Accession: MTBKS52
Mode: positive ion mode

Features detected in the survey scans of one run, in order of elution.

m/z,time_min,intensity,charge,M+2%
801.222,5.56,4.1e1,-,-
110.019,5.56,1.9e1,-,-
317.246,5.56,1.5e1,-,-
836.261,5.56,8.1e0,-,-
112.015,5.57,2.7e1,-,-
102.090,5.57,1.7e1,-,-
236.169,5.57,8.1e0,-,-
149.949,5.57,8.1e0,-,-
100.508,5.58,1.2e1,-,-
143.957,5.59,8.1e0,-,-
130.971,5.61,5.3e1,-,-
114.969,5.62,7.9e0,-,-
145.936,5.64,1.7e1,-,-
720.221,5.65,2.8e1,-,-
112.960,5.65,1.5e1,-,-
143.962,5.65,1.1e1,-,-
491.105,5.65,8.1e0,-,-
186.957,5.69,4.2e1,-,-
100.510,5.69,1.7e1,-,-
159.963,5.69,1.4e1,-,-
102.016,5.69,9.1e0,-,-
128.954,5.70,5.8e1,-,-
567.170,5.70,5.0e1,-,-
493.150,5.70,2.2e1,-,-
739.193,5.71,2.6e1,-,-
117.970,5.73,7.1e0,-,-
110.020,5.74,1.9e1,-,-
184.982,5.74,1.2e1,-,-
154.998,5.76,2.4e1,-,-
111.518,5.76,9.1e0,-,-
519.236,5.79,9.8e0,-,-
110.017,5.82,2.4e1,-,-
115.967,5.82,2.0e1,-,-
557.161,5.83,3.1e1,-,-
145.930,5.83,1.1e1,-,-
169.983,5.84,1.2e1,-,-
186.960,5.85,3.8e1,-,-
182.983,5.85,2.9e1,-,-
1478.769,5.86,1.1e1,-,-
139.987,5.88,1.3e1,-,-
184.990,5.89,1.0e1,-,-
114.975,5.89,1.4e1,-,-
237.962,5.91,5.6e1,-,-
128.951,5.91,5.1e1,-,-
139.037,5.91,2.8e1,-,-
689.203,5.92,1.6e1,-,-
130.970,5.94,5.2e1,-,-
358.136,5.94,1.5e1,-,-
156.966,5.94,8.1e0,-,-
139.992,5.94,8.1e0,-,-
155.002,5.95,1.8e1,-,-
201.007,5.95,1.7e1,-,-
111.522,5.96,1.0e1,-,-
171.996,5.98,1.3e1,-,-
1123.112,5.98,1.1e1,-,-
102.093,5.99,1.9e1,-,-
128.953,6.00,5.7e1,-,-
211.136,6.00,2.2e1,-,-
158.002,6.01,2.0e1,-,-
112.962,6.04,1.3e1,-,-
111.520,6.05,8.8e0,-,-
117.936,6.06,1.2e1,-,-
660.203,6.07,2.1e1,-,-
117.959,6.07,1.1e1,-,-
331.083,6.10,1.5e1,-,-
158.004,6.11,1.6e1,-,-
159.970,6.11,1.4e1,-,-
100.509,6.14,2.4e1,-,-
182.981,6.15,1.8e1,-,-
143.962,6.15,1.1e1,-,-
111.985,6.16,2.1e1,-,-
117.962,6.16,1.0e1,-,-
201.006,6.17,1.4e1,-,-
154.994,6.18,2.3e1,-,-
114.971,6.19,1.3e1,-,-
115.966,6.20,1.9e1,-,-
169.978,6.20,1.8e1,-,-
143.955,6.20,1.1e1,-,-
142.961,6.21,1.2e1,-,-
117.934,6.23,1.3e1,-,-
186.960,6.24,4.7e1,-,-
112.963,6.24,1.4e1,-,-
227.022,6.25,8.7e0,-,-
102.013,6.26,7.5e0,-,-
111.522,6.27,1.3e1,-,-
689.209,6.28,5.6e1,-,-
102.096,6.29,1.8e1,-,-
131.969,6.30,7.1e0,-,-
111.985,6.32,2.5e1,-,-
110.019,6.32,2.2e1,-,-
139.994,6.32,1.8e1,-,-
145.931,6.32,1.4e1,-,-
257.242,6.32,1.1e1,-,-
613.161,6.33,1.3e1,-,-
481.315,6.33,2.8e1,-,-
478.162,6.38,2.6e1,-,-
442.279,6.38,1.6e1,-,-
140.995,6.38,1.2e1,-,-
149.957,6.39,7.1e0,-,-
186.961,6.41,4.7e1,-,-
143.962,6.43,1.3e1,-,-
177.129,6.43,1.2e1,-,-
100.511,6.44,1.8e1,-,-
159.962,6.44,1.5e1,-,-
729.207,6.45,2.5e1,-,-
110.017,6.46,2.5e1,-,-
142.961,6.48,9.7e0,-,-
155.001,6.49,2.7e1,-,-
185.983,6.49,8.5e0,-,-
169.977,6.52,2.0e1,-,-
112.521,6.53,8.1e0,-,-
143.960,6.54,1.3e1,-,-
114.972,6.55,1.1e1,-,-
186.957,6.56,4.7e1,-,-
139.993,6.56,1.7e1,-,-
111.986,6.57,2.3e1,-,-
169.980,6.59,1.6e1,-,-
100.508,6.60,2.2e1,-,-
184.976,6.60,1.1e1,-,-
154.998,6.61,2.6e1,-,-
102.094,6.62,2.3e1,-,-
158.006,6.63,1.8e1,-,-
241.897,6.63,1.7e1,-,-
800.301,6.63,1.3e1,-,-
142.958,6.63,9.1e0,-,-
102.013,6.64,8.1e0,-,-
549.312,6.65,2.5e1,-,-
139.987,6.65,2.3e1,-,-
117.964,6.65,1.2e1,-,-
110.019,6.65,3.2e1,-,-
112.966,6.66,1.3e1,-,-
186.961,6.69,4.2e1,-,-
100.014,6.69,1.0e1,-,-
102.091,6.70,2.7e1,-,-
111.986,6.71,2.1e1,-,-
149.955,6.71,1.0e1,-,-
140.991,6.71,7.1e0,-,-
169.977,6.71,1.9e1,-,-
171.987,6.73,1.4e1,-,-
236.944,6.73,1.0e1,-,-
114.971,6.76,1.4e1,-,-
154.999,6.78,2.6e1,-,-
142.974,6.78,8.1e0,-,-
111.520,6.80,1.2e1,-,-
112.958,6.81,1.6e1,-,-
102.094,6.82,2.1e1,-,-
117.965,6.82,9.2e0,-,-
130.009,6.83,9.1e0,-,-
303.886,6.84,1.2e1,-,-
117.961,6.86,1.5e1,-,-
114.967,6.87,1.4e1,-,-
201.011,6.88,1.6e1,-,-
117.937,6.89,7.1e0,-,-
102.091,6.92,2.2e1,-,-
143.963,6.92,1.4e1,-,-
158.007,6.93,1.5e1,-,-
182.988,6.93,2.7e1,-,-
171.994,6.94,1.4e1,-,-
102.011,6.95,1.0e1,-,-
126.962,6.96,8.1e0,-,-
111.519,6.97,1.2e1,-,-
145.933,6.98,1.5e1,-,-
100.510,6.98,2.1e1,-,-
241.885,6.98,1.9e1,-,-
112.017,6.99,3.7e1,-,-
115.966,6.99,1.9e1,-,-
159.972,6.99,1.6e1,-,-
599.309,7.00,2.9e1,-,-
113.017,7.00,8.1e0,-,-
185.986,7.01,1.2e1,-,-
184.981,7.01,1.1e1,-,-
117.933,7.02,7.2e0,-,-
139.988,7.03,1.8e1,-,-
114.972,7.04,1.4e1,-,-
332.083,7.04,3.9e1,-,-
100.010,7.04,8.1e0,-,-
140.995,7.04,7.1e0,-,-
201.009,7.06,2.5e1,-,-
112.516,7.06,8.0e0,-,-
171.998,7.08,1.1e1,-,-
208.940,7.08,8.1e0,-,-
130.013,7.09,9.1e0,-,-
113.014,7.09,8.0e0,-,-
143.962,7.09,1.3e1,-,-
154.997,7.10,2.8e1,-,-
102.092,7.13,2.2e1,-,-
114.969,7.13,1.0e1,-,-
307.087,7.14,1.7e1,-,-
156.975,7.15,1.6e1,-,-
352.239,7.15,1.9e1,-,-
158.004,7.15,1.5e1,-,-
111.524,7.15,1.0e1,-,-
294.220,7.16,3.0e1,-,-
115.967,7.16,2.5e1,-,-
712.381,7.16,1.3e1,-,-
133.102,7.16,1.2e1,-,-
195.138,7.17,5.4e1,-,-
559.265,7.17,1.1e1,-,-
301.079,7.17,8.1e0,-,-
351.221,7.18,5.4e1,-,-
195.142,7.18,5.1e1,-,-
307.093,7.18,2.0e1,-,-
374.291,7.18,1.4e1,-,-
710.378,7.19,5.4e1,-,-
266.067,7.19,3.7e1,-,-
169.981,7.19,1.9e1,-,-
159.115,7.19,1.1e1,-,-
383.154,7.20,3.7e1,-,-
267.070,7.20,2.0e1,-,-
112.963,7.20,1.6e1,-,-
171.996,7.22,1.6e1,-,-
143.957,7.22,1.1e1,-,-
137.988,7.22,9.8e0,-,-
186.959,7.23,5.7e1,-,-
156.964,7.24,1.1e1,-,-
114.973,7.24,1.1e1,-,-
185.986,7.24,8.1e0,-,-
112.522,7.25,8.1e0,-,-
145.935,7.26,1.7e1,-,-
528.168,7.26,1.4e1,-,-
201.006,7.28,1.2e1,-,-
182.982,7.29,2.5e1,-,-
158.005,7.29,1.4e1,-,-
111.983,7.30,2.6e1,-,-
154.992,7.31,3.0e1,-,-
241.881,7.31,1.7e1,-,-
130.010,7.31,8.1e0,-,-
184.980,7.32,1.3e1,-,-
159.963,7.33,1.7e1,-,-
111.523,7.34,1.2e1,-,-
527.152,7.35,4.9e1,-,-
115.965,7.35,2.0e1,-,-
114.969,7.35,1.8e1,-,-
155.006,7.36,2.2e1,-,-
156.967,7.36,1.2e1,-,-
182.980,7.37,1.7e1,-,-
147.964,7.37,7.7e0,-,-
149.954,7.37,7.1e0,-,-
241.885,7.38,1.4e1,-,-
112.519,7.38,9.1e0,-,-
154.995,7.40,2.9e1,-,-
111.985,7.41,2.5e1,-,-
102.092,7.41,1.8e1,-,-
139.988,7.42,2.0e1,-,-
112.521,7.44,1.0e1,-,-
112.018,7.45,3.4e1,-,-
144.981,7.46,8.5e0,-,-
110.020,7.47,2.7e1,-,-
182.986,7.47,2.5e1,-,-
100.508,7.47,1.6e1,-,-
114.972,7.48,1.9e1,-,-
110.018,7.48,3.3e1,-,-
111.982,7.48,3.1e1,-,-
145.940,7.48,1.4e1,-,-
113.022,7.48,7.4e0,-,-
143.960,7.49,1.5e1,-,-
111.520,7.49,1.5e1,-,-
115.967,7.50,2.3e1,-,-
159.965,7.50,2.0e1,-,-
155.001,7.50,1.9e1,-,-
169.980,7.50,1.4e1,-,-
112.959,7.51,2.1e1,-,-
201.009,7.52,2.1e1,-,-
279.095,7.53,1.3e1,-,-
135.116,7.53,8.1e0,-,-
307.088,7.54,4.8e1,-,-
385.176,7.54,2.9e1,-,-
147.120,7.54,2.9e1,-,-
165.130,7.56,3.9e1,-,-
296.236,7.56,1.8e1,-,-
158.004,7.56,1.5e1,-,-
121.106,7.56,9.1e0,-,-
426.182,7.57,8.1e0,-,-
323.080,7.58,3.4e1,-,-
117.962,7.58,9.1e0,-,-
236.934,7.58,8.1e0,-,-
149.134,7.59,3.1e1,-,-
366.153,7.59,4.2e1,-,-
714.403,7.59,4.1e1,-,-
296.229,7.59,2.7e1,-,-
301.256,7.59,9.0e0,-,-
385.170,7.60,3.9e1,1,-
389.166,7.62,1.6e1,-,-
353.235,7.63,5.6e1,-,-
353.229,7.64,5.5e1,-,-
385.175,7.64,3.6e1,-,-
169.979,7.64,1.9e1,-,-
159.119,7.64,1.7e1,-,-
715.395,7.64,3.1e1,1,-
278.224,7.64,1.8e1,-,-
362.298,7.64,1.2e1,-,-
133.102,7.65,3.4e1,-,-
271.084,7.66,4.2e1,-,-
268.077,7.66,3.2e1,-,-
119.084,7.66,2.7e1,-,-
115.964,7.66,2.1e1,-,-
201.015,7.69,1.5e1,-,-
107.083,7.69,8.1e0,-,-
270.087,7.69,2.3e1,-,-
236.062,7.69,8.4e0,-,-
162.137,7.70,3.9e1,-,-
119.089,7.70,2.6e1,-,-
485.245,7.71,3.4e1,-,-
111.525,7.71,1.9e1,-,-
452.223,7.71,1.6e1,-,-
487.241,7.71,1.2e1,-,-
273.084,7.72,2.9e1,-,-
102.092,7.72,1.9e1,-,-
121.101,7.73,1.9e1,-,-
143.959,7.73,1.8e1,-,-
241.883,7.73,1.2e1,-,-
180.149,7.75,4.5e1,-,-
119.086,7.75,1.9e1,-,-
135.117,7.75,1.9e1,-,-
201.007,7.75,1.7e1,-,-
158.005,7.75,1.1e1,-,-
113.019,7.76,8.1e0,-,-
154.998,7.79,3.3e1,-,-
115.967,7.79,2.2e1,-,-
130.006,7.79,1.0e1,-,-
127.969,7.79,8.0e0,-,-
186.957,7.81,4.7e1,-,-
100.508,7.82,2.0e1,-,-
186.960,7.84,5.0e1,-,-
112.520,7.84,9.1e0,-,-
182.986,7.85,2.9e1,-,-
102.090,7.85,1.9e1,-,-
640.262,7.86,9.2e0,-,-
171.989,7.87,1.5e1,-,-
257.233,7.87,1.5e1,-,-
550.322,7.88,3.2e1,-,-
115.964,7.88,2.4e1,-,-
199.992,7.88,1.2e1,-,-
185.983,7.88,1.1e1,-,-
113.014,7.88,9.2e0,-,-
115.969,7.89,2.3e1,-,-
201.010,7.89,1.7e1,-,-
145.932,7.90,1.1e1,-,-
531.289,7.91,2.1e1,-,-
143.963,7.91,1.7e1,-,-
102.094,7.91,2.4e1,-,-
550.314,7.93,4.3e1,-,-
111.519,7.93,1.6e1,-,-
641.253,7.94,9.1e0,-,-
607.301,7.96,1.5e1,-,-
684.265,7.96,9.1e0,-,-
568.330,7.97,2.0e1,-,-
639.250,7.97,2.8e1,-,-
547.292,7.98,1.3e1,-,-
176.973,7.98,8.1e0,-,-
154.995,8.00,3.4e1,-,-
201.010,8.00,1.3e1,-,-
113.015,8.00,9.1e0,-,-
638.245,8.01,5.3e1,-,-
111.516,8.02,9.4e0,-,-
143.960,8.02,1.8e1,-,-
171.995,8.02,1.8e1,-,-
159.965,8.02,1.7e1,-,-
184.985,8.02,1.4e1,-,-
299.242,8.02,1.2e1,-,-
638.237,8.03,5.1e1,-,-
111.982,8.03,2.7e1,-,-
249.060,8.03,7.5e0,-,-
145.931,8.04,1.5e1,-,-
142.964,8.04,1.1e1,-,-
140.999,8.04,1.1e1,-,-
114.975,8.04,8.1e0,-,-
186.958,8.05,5.4e1,-,-
112.017,8.07,5.0e1,-,-
117.960,8.07,1.3e1,-,-
111.521,8.07,1.2e1,-,-
111.987,8.08,2.5e1,-,-
139.987,8.08,2.3e1,-,-
156.970,8.08,2.0e1,-,-
199.989,8.08,9.1e0,-,-
137.986,8.08,8.1e0,-,-
100.012,8.09,1.1e1,-,-
165.988,8.10,9.1e0,-,-
201.011,8.11,2.0e1,-,-
112.015,8.12,4.5e1,-,-
102.092,8.12,1.9e1,-,-
301.247,8.12,1.1e1,-,-
154.996,8.13,2.7e1,-,-
143.964,8.13,1.3e1,-,-
158.004,8.14,1.5e1,-,-
114.968,8.14,1.1e1,-,-
110.521,8.14,7.1e0,-,-
149.956,8.16,8.1e0,-,-
258.883,8.17,1.1e1,-,-
186.960,8.19,5.5e1,-,-
143.961,8.19,1.9e1,-,-
243.885,8.19,7.1e0,-,-
258.889,8.21,1.1e1,-,-
201.008,8.22,1.8e1,-,-
115.964,8.23,1.9e1,-,-
182.988,8.24,2.5e1,-,-
182.981,8.26,2.4e1,-,-
127.969,8.26,8.1e0,-,-
128.953,8.27,5.7e1,-,-
155.990,8.27,7.1e0,-,-
